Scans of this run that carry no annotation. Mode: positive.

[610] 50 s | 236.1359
#m/z, I
180.1527, 999
43.0139, 250
221.1265, 250

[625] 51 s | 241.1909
#m/z, I
91.0550, 999
123.0829, 999
171.1194, 999
93.0667, 666
95.0852, 666
105.0701, 666
119.0783, 666
121.0955, 666
133.0633, 666
135.1184, 666
145.0985, 666
147.1180, 666
161.1247, 666
194.0728, 666

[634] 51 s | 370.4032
#m/z, I
370.4051, 999
45.0304, 44
59.0494, 44
71.0846, 44
83.0874, 44
88.0709, 44
107.0832, 44
133.0876, 44
134.0751, 44
162.0375, 44
212.2345, 44
230.2522, 44

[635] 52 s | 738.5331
#m/z, I
738.5280, 999
597.5285, 338
74.0931, 169
184.0667, 169
361.2696, 169
597.4804, 169
679.4669, 169
695.4719, 169

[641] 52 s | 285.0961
#m/z, I
150.0609, 999
214.0892, 999
242.0898, 999
41.0381, 500
45.0351, 500
57.0686, 500
71.0881, 500
89.0588, 500
103.0732, 500
133.1055, 500
171.0753, 500
211.0591, 500
214.0769, 500
214.1015, 500

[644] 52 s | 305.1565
#m/z, I
74.0580, 999
88.0723, 999
100.0709, 999
106.0866, 999
285.2929, 999
287.2925, 999

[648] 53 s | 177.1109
#m/z, I
79.0566, 999
117.0644, 999
132.0538, 999

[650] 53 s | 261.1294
#m/z, I
141.0579, 999
153.0051, 999

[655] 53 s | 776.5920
#m/z, I
776.5913, 999
385.2748, 651
184.0687, 325
358.3670, 325
385.2555, 325
387.2854, 325
591.3652, 325
358.3856, 163
385.2913, 163
390.2695, 163
392.2931, 163
413.2851, 163
591.3413, 163
759.5030, 163

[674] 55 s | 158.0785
#m/z, I
130.0623, 999
103.0504, 302
45.0352, 176
77.0381, 176
64.0030, 132
80.0217, 132
63.9963, 88
79.0179, 88
80.0531, 88
81.0684, 88
126.0519, 88
128.0524, 88
131.0626, 88
43.0526, 44

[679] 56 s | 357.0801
#m/z, I
263.0193, 999
154.9948, 149
274.1024, 149
182.0231, 119
262.0289, 119
73.0469, 90
109.0261, 90
197.0540, 90
198.0574, 90
273.0913, 90
275.1037, 90
89.0655, 60
151.0541, 60
152.9999, 60

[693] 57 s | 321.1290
#m/z, I
257.2624, 999
321.1244, 999
57.0665, 500
57.0708, 500
69.0661, 500
71.0858, 500
81.0646, 500
81.0734, 500
111.1106, 500
135.1201, 500
259.2723, 500

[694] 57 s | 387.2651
#m/z, I
284.2472, 999
226.2504, 709
57.0357, 425
109.1053, 425
284.2306, 425
71.0882, 283
75.0408, 283
84.0432, 283
86.0935, 283
130.0526, 283
261.0266, 283
370.2402, 283
387.2604, 283
57.0676, 142

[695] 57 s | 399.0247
#m/z, I
123.1126, 999
296.2575, 999
296.2841, 999
399.0292, 999
57.0676, 500
70.0623, 500
71.0787, 500
85.0989, 500
89.0628, 500
133.0909, 500
199.0573, 500
238.2375, 500
353.3013, 500

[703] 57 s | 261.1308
#m/z, I
59.0602, 999
70.0599, 999
181.0858, 999
197.0579, 999

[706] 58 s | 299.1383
#m/z, I
136.0643, 999
271.1463, 999
88.0169, 500
111.1121, 500
116.0509, 500
239.1146, 500
281.0625, 500

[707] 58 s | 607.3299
#m/z, I
551.3101, 999
123.0550, 799
495.2596, 799
133.1022, 599
189.1111, 599
309.1189, 400
495.3190, 400
123.0815, 200
171.1103, 200
189.1015, 200
309.1337, 200
485.2998, 200

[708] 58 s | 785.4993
#m/z, I
663.4421, 999
184.0763, 753
123.0550, 220
185.0805, 220
607.3654, 220
607.3931, 220
607.4243, 220
123.0612, 110
124.9923, 110
185.0901, 110
475.2942, 110
551.3200, 110
663.5037, 110
726.4493, 110

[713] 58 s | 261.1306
#m/z, I
261.1267, 999
70.0647, 87
141.0680, 87
81.0697, 58
91.0511, 58
106.0852, 58
169.0725, 58
172.0805, 58
243.2393, 58
71.0491, 29
79.0542, 29
83.0452, 29
99.0474, 29
121.0215, 29

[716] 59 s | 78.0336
#m/z, I
52.0190, 999

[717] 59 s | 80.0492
#m/z, I
80.0518, 999
65.0018, 462
63.9963, 446
46.9939, 420
53.0374, 420
47.9953, 336
45.9784, 168
48.9757, 168
62.9897, 168
45.9860, 84
62.0120, 84
78.0255, 84

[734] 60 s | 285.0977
#m/z, I
214.0994, 999
242.0963, 493
186.1008, 192
171.0918, 178
45.0361, 118
156.0689, 96
159.0835, 96
89.0614, 77
57.0675, 57
60.0470, 57
71.0798, 57
146.0853, 57
268.0866, 57
43.0507, 38

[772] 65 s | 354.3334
#m/z, I
336.3207, 999
70.0658, 666
88.0749, 666
123.1219, 666
134.0767, 666
261.0265, 666
336.3465, 666
69.0684, 333
71.0858, 333
83.0861, 333
87.0374, 333
97.1004, 333
102.0911, 333
105.0672, 333

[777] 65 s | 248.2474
#m/z, I
246.2442, 999
57.0697, 666
71.0704, 666
43.0526, 333
70.0587, 333
83.0528, 333
88.0749, 333
90.0762, 333
99.0277, 333
102.0911, 333
106.0837, 333
107.0803, 333
108.0831, 333
124.0671, 333

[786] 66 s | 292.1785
#m/z, I
60.0470, 999
106.0649, 666
160.1150, 666
256.1053, 666
43.0554, 333
157.0730, 333
244.2549, 333

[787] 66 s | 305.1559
#m/z, I
91.0524, 999
98.0555, 999
129.0114, 999

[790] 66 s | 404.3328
#m/z, I
186.1833, 999
262.1926, 999
246.2046, 666
88.0710, 333
106.0852, 333
172.1652, 333
228.1865, 333
244.1934, 333
246.2178, 333
260.2258, 333
312.3192, 333
312.3341, 333
342.2975, 333
404.3324, 333

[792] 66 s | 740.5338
#m/z, I
599.4916, 999
599.4744, 500
313.2760, 333
599.5398, 333
681.4796, 333
133.0795, 166
184.0744, 166
415.0208, 166
681.5052, 166

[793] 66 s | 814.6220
#m/z, I
184.0744, 999
755.4767, 400
740.5305, 200
755.5347, 200
771.4540, 200

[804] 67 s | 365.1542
#m/z, I
267.2867, 999
89.0602, 333
95.0798, 333
116.0525, 333
194.1102, 333
332.3179, 333
332.3486, 333

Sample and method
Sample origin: Homo sapiens
Instrument: ABI Sciex 6600 TripleTOF
Strain: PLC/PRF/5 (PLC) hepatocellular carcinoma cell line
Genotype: circLARP2 knockout
Material: Cultured cells
Sample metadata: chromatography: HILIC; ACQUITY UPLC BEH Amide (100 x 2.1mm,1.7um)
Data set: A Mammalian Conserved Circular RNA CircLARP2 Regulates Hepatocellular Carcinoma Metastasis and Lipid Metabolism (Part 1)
